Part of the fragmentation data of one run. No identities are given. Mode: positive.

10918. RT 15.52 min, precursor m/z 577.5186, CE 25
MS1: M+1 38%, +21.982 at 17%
strong (>30%): 577.5159
medium (5-30%): 81.0703 83.0859 85.1015 95.0858 97.1014 109.1013 121.1011 123.1168 135.1164 239.2365 265.2515
weak (<5%): 79.0545 93.0701 107.0859 111.1167 125.1323 137.1321 149.1321 151.1476 165.1637 247.2417

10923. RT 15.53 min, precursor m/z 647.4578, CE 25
strong (>30%): 264.2680 265.2715 278.2837 647.4553
medium (5-30%): 252.2681 253.2717 279.2871 282.2788 283.2821 292.2994 293.3027 629.6413
weak (<5%): 266.2834 267.2870 296.2938 297.2976 347.1777 383.4071 441.2910 617.6403

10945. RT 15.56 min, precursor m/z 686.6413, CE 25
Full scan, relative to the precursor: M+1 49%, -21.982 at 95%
strong (>30%): 686.6405

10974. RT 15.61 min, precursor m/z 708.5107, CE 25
strong (>30%): 264.2682 495.2645 551.3279 607.3899 646.6479 663.4531
medium (5-30%): 184.0730 185.0772 252.2678 278.2831 282.2789 439.2018 628.6320 649.4732
weak (<5%): 146.9810 250.2518 292.2997 310.3108 324.3242 409.3303 411.3441 616.6335

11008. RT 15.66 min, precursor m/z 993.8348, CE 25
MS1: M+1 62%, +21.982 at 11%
strong (>30%): 184.0729
weak (<5%): 86.0968 124.9999

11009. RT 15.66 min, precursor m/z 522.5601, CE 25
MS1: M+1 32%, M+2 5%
strong (>30%): 522.5605
weak (<5%): 81.0701 95.0858 109.1012 184.0730 270.2793 504.5046

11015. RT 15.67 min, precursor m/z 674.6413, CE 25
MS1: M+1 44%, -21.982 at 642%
strong (>30%): 674.6404

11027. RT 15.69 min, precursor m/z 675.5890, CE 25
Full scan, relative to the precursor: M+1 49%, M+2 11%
strong (>30%): 675.5831
weak (<5%): 184.0726 307.2239 313.2731

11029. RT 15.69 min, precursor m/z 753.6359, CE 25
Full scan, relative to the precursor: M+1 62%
strong (>30%): 753.6349
weak (<5%): 339.2896 361.2722 415.3537 449.3987 471.3793

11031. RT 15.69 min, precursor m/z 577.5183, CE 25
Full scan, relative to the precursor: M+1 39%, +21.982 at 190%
strong (>30%): 577.5162
medium (5-30%): 81.0703 83.0859 85.1015 95.0858 97.1014 109.1013 121.1011 123.1167 135.1167 239.2367 265.2521
weak (<5%): 93.0701 107.0856 111.1169 125.1323 137.1324 149.1323 151.1479 165.1634 239.0945 247.2426

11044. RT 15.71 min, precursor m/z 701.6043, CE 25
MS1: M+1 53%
strong (>30%): 701.6035
weak (<5%): 184.0725 313.2734

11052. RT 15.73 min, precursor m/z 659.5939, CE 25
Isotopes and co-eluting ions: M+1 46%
strong (>30%): 659.5925
weak (<5%): 89.0598 95.0857 111.1170 133.0852 264.2675 265.2724 292.2983 293.3048

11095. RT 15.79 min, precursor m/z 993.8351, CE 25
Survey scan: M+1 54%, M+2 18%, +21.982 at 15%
strong (>30%): 184.0730
weak (<5%): 86.0968 124.9997

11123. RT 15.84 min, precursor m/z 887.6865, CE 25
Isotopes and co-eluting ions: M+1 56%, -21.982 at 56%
strong (>30%): 887.6857
weak (<5%): 184.0729 219.0623 872.6645

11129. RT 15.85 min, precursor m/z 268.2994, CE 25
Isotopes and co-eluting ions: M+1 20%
strong (>30%): 268.2990
weak (<5%): 81.0701 90.9768 95.0855 141.1271 250.1863 251.2002

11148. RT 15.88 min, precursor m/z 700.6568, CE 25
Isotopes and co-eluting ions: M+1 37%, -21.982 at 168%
strong (>30%): 700.6559

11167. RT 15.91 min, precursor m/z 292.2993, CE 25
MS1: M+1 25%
strong (>30%): 292.2991
weak (<5%): 82.0655

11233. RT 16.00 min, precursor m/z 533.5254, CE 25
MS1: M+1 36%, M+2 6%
strong (>30%): 533.5251

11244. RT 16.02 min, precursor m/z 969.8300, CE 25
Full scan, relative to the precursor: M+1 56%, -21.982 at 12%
strong (>30%): 184.0729
weak (<5%): 86.0968 124.9998

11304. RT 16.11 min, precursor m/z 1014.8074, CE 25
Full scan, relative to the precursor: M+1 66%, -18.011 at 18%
strong (>30%): 184.0729
medium (5-30%): 1014.8085
weak (<5%): 86.0968 124.9999

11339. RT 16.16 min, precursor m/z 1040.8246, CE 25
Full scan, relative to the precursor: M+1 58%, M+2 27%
strong (>30%): 184.0729
medium (5-30%): 1040.8234
weak (<5%): 86.0968 124.9998

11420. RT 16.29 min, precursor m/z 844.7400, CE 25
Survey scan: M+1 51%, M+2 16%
strong (>30%): 184.0729
medium (5-30%): 185.0768
weak (<5%): 86.0967 95.0856 659.5954

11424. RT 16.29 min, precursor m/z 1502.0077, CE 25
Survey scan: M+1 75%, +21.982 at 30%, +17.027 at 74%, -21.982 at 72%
strong (>30%): 274.9685 601.5176 603.5316 649.5178
medium (5-30%): 81.0703 83.0858 88.1124 91.0545 93.0702 95.0858 97.1015 102.1280 107.0857 109.1010 121.1011 135.1170 265.2514 602.5209 625.5179 626.5204 627.5279 647.5015

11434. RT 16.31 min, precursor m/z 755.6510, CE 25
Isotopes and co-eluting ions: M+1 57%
strong (>30%): 755.6506
weak (<5%): 146.9817 184.0733 339.2887 361.2722 473.3974 737.7218

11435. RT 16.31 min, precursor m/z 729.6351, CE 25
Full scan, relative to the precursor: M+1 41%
strong (>30%): 729.6346
weak (<5%): 184.0731 313.2727 335.2560 451.4155

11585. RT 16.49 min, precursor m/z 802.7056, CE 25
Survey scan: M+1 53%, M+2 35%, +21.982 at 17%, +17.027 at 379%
strong (>30%): 184.0730
medium (5-30%): 185.0768 262.2524 264.2681 284.2950 369.3509 520.5084 522.5245 546.5243 548.5516 784.7572
weak (<5%): 81.0701 86.0967 95.0856 109.1010 121.1010 135.1165 147.1164 161.1321 256.2628 282.2791 502.4994

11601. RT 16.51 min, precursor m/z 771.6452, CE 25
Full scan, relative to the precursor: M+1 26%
strong (>30%): 184.0730 771.6456
medium (5-30%): 185.0766 543.4362
weak (<5%): 85.1017 86.0968 95.0859 109.1011 467.4122 489.3896 493.4233 495.4403 515.4058 517.4222 521.4562 523.4726 545.4572 549.4892 571.4670 630.5501

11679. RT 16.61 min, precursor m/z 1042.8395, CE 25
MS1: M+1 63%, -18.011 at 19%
strong (>30%): 184.0729
medium (5-30%): 1042.8403
weak (<5%): 86.0968 124.9997

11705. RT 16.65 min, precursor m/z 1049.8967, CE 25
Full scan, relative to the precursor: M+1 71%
strong (>30%): 184.0729
weak (<5%): 86.0968 124.9998

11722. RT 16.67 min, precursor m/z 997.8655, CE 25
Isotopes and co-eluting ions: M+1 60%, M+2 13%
strong (>30%): 184.0729
weak (<5%): 86.0968 124.9998

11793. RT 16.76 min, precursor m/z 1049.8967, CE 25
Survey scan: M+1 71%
strong (>30%): 184.0729
weak (<5%): 86.0968 124.9998

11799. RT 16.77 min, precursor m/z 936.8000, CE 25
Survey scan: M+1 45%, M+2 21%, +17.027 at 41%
strong (>30%): 81.0702 93.0704 95.0857 107.0858 121.1009 135.1163 184.0731 301.8062 362.9393 371.7498 411.2947 562.4910
medium (5-30%): 79.0547 83.0861 105.0694 579.8389 625.5078

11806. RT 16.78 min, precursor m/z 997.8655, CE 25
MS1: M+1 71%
strong (>30%): 184.0729
weak (<5%): 86.0968 124.9998

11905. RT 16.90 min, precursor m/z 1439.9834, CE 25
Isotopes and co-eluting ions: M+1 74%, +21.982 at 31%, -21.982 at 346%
strong (>30%): 274.9686
medium (5-30%): 95.0859 256.9582 563.5019 575.5027 577.5176 589.5179 591.5332 603.5333 837.4623 849.4640 851.4791 863.4789 865.4946 877.4954 1439.9890
weak (<5%): 81.0703 83.0860 97.1014 109.1013 121.1014 265.2519

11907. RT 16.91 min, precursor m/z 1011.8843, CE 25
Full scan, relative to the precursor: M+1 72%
strong (>30%): 184.0729
weak (<5%): 86.0968 124.9998

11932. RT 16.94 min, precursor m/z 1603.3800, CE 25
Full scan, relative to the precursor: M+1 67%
strong (>30%): 799.6768 800.6798 825.6925 826.6957
medium (5-30%): 543.4368 571.4669 851.7057 852.7113
weak (<5%): 521.4545 544.4396 549.4871 550.4916 569.4488 572.4753 597.4845 773.6594 774.6603

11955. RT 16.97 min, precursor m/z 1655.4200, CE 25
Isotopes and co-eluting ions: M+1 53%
strong (>30%): 825.6924 826.6950 851.7086 852.7106
medium (5-30%): 569.4534 597.4850 598.4861 877.7254 878.7250
weak (<5%): 301.7938 543.4357 547.4705 550.4868 570.4533 571.4719 572.4724 575.5021 576.5028 799.6796 800.6757

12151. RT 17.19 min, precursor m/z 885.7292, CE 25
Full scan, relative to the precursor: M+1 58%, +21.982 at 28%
strong (>30%): 885.7281
weak (<5%): 83.0859 85.1016 95.0857 262.2528 264.2680 351.2285 535.5079 557.4897 631.5055

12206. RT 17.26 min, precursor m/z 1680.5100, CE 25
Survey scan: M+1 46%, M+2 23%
strong (>30%): 549.4870 550.4902 575.5025 576.5059 577.5178 603.5338
medium (5-30%): 81.0704 95.0858 97.1015 109.1013 265.2523 523.4710 578.5215 604.5372
weak (<5%): 83.0860 111.1170 121.1012 123.1169 135.1165 237.2211 524.4752 551.5034

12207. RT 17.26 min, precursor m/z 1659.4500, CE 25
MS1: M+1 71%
strong (>30%): 827.7083 828.7114 853.7236 854.7272
medium (5-30%): 549.4868 571.4685 572.4725 879.7401 880.7425
weak (<5%): 523.4707 545.4542 550.4904 575.5019 577.5185 597.4852 598.4879 599.4996 600.5028 625.5150 801.6929 802.6938

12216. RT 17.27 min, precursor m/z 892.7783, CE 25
strong (>30%): 88.1124
medium (5-30%): 262.2522 635.5017
weak (<5%): 81.0704 95.0858 109.1013 135.1165 264.2679 609.4865 610.5931 621.4839 649.5173

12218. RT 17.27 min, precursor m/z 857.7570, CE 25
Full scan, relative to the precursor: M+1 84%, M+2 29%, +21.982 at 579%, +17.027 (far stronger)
strong (>30%): 95.0858 575.5024 603.5335 857.7535
medium (5-30%): 81.0703 83.0859 97.1014 107.0857 109.1013 111.1169 121.1012 123.1169 135.1167 137.1324 149.1323 237.2209 247.2418 265.2522 311.2576 339.2887 501.4648 839.7484

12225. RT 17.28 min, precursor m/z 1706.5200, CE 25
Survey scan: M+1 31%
strong (>30%): 549.4871 575.5024 576.5058 603.5337
medium (5-30%): 81.0703 83.0859 95.0859 109.1013 265.2521 550.4905 577.5178 578.5215 601.5184 604.5369
weak (<5%): 97.1015 111.1170 121.1011 123.1169 135.1168 237.2208 247.2415 602.5198

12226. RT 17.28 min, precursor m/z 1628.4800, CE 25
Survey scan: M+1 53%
strong (>30%): 523.4713 524.4749 549.4869 550.4901 577.5180
medium (5-30%): 81.0704 95.0858 109.1014 239.2362 551.5023 552.5063 575.5023 576.5051 578.5214 603.5339
weak (<5%): 83.0860 85.1016 97.1013 123.1168 211.2050 265.2521 604.5406

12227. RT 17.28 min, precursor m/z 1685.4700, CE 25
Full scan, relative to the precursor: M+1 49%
strong (>30%): 853.7236 854.7271 879.7395 880.7430
medium (5-30%): 549.4875 571.4691 597.4849 827.7082 828.7115
weak (<5%): 550.4893 572.4717 575.5021 576.5045 577.5172 598.4876 599.4998 600.5033 603.5345 625.5143 626.5154

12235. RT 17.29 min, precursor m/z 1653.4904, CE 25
strong (>30%): 549.4866 575.5024 577.5176
medium (5-30%): 95.0857 523.4712 551.5021 603.5336
weak (<5%): 81.0704 83.0858 85.1016 97.1013 109.1013 111.1170 121.1010 123.1167 135.1163 211.2051 237.2206 239.2366 265.2518

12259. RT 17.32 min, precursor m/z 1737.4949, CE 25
strong (>30%): 879.7392 880.7426 905.7551 906.7588
medium (5-30%): 575.5023 597.4846 623.5003 625.5146 853.7241 854.7267
weak (<5%): 549.4878 576.5043 598.4886 599.5008 601.5172 603.5308 604.5372 624.5043 626.5187

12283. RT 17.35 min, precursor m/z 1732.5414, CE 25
strong (>30%): 575.5026 576.5063 577.5179 601.5182 602.5211 603.5338 604.5358
medium (5-30%): 81.0702 83.0858 95.0858 97.1014 109.1013 121.1012 135.1167 263.2365 265.2526 313.2722 339.2890 549.4863 550.4920 578.5210 627.5308

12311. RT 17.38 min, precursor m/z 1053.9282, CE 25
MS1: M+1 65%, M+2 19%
strong (>30%): 184.0729
weak (<5%): 86.0968 124.9998

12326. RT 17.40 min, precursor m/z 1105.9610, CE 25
strong (>30%): 184.0729
weak (<5%): 86.0968

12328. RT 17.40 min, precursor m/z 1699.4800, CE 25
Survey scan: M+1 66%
strong (>30%): 841.7242 842.7253 853.7245 854.7267 867.7390 868.7431 879.7396 880.7429
medium (5-30%): 571.4714 575.5035 577.5172 585.4828 597.4855 598.4874 599.4988 827.7004 893.7554 894.7616 905.7510 906.7551
weak (<5%): 623.5038 828.7118

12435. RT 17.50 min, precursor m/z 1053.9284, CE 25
strong (>30%): 184.0728
weak (<5%): 86.0968 124.9997

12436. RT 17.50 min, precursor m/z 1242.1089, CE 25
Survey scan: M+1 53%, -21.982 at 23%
strong (>30%): 645.5565
medium (5-30%): 277.2132 619.5414
weak (<5%): 251.1978 369.3502

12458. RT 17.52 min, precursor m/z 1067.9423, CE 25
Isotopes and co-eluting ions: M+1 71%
strong (>30%): 184.0728
weak (<5%): 86.0968 124.9997

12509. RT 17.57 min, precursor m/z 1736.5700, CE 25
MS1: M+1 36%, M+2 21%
strong (>30%): 577.5177 578.5215 603.5334 604.5370
medium (5-30%): 95.0858 265.2521 551.5021
weak (<5%): 81.0693 83.0849 97.1015 109.1013 111.1169 121.1011 123.1169 135.1166 239.2367 247.2419 549.4864 552.5054 575.5021 605.5500

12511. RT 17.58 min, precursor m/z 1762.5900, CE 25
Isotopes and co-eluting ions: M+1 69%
strong (>30%): 577.5178 603.5331 604.5367
medium (5-30%): 95.0858 265.2521 578.5214
weak (<5%): 81.0703 83.0859 97.1014 109.1013 121.1012 135.1166 247.2417 339.2887 575.5024 631.5636

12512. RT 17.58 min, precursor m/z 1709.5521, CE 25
strong (>30%): 577.5174 603.5334
medium (5-30%): 265.2520 551.5023
weak (<5%): 81.0703 83.0859 95.0858 97.1015 109.1013 239.2366 549.4875 605.5495

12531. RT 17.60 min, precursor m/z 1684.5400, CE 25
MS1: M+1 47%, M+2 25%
strong (>30%): 551.5024 577.5178 578.5215
medium (5-30%): 95.0859 239.2362 549.4872 552.5060 603.5335 604.5366
weak (<5%): 81.0703 83.0859 85.1017 97.1015 109.1012 123.1168 265.2520 523.4695 550.4914 579.5322 605.5479 606.5491

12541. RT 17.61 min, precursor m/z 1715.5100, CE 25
strong (>30%): 855.7390 856.7429 881.7551 882.7579
medium (5-30%): 577.5180 578.5217 599.5005 600.5024 625.5156 907.7692 908.7739
weak (<5%): 551.5037 573.4830 603.5331 604.5378 626.5190 829.7230 830.7276

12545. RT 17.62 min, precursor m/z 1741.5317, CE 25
strong (>30%): 881.7549 882.7578 907.7704 908.7739
medium (5-30%): 577.5178 599.5000 603.5331 625.5152 626.5181 855.7393 856.7429
weak (<5%): 578.5219 600.5034 604.5362

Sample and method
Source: Homo sapiens
Mass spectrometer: ABI Sciex 6600 TripleTOF
Material: Cultured cells
Genotype: circLARP2 knockout
Strain: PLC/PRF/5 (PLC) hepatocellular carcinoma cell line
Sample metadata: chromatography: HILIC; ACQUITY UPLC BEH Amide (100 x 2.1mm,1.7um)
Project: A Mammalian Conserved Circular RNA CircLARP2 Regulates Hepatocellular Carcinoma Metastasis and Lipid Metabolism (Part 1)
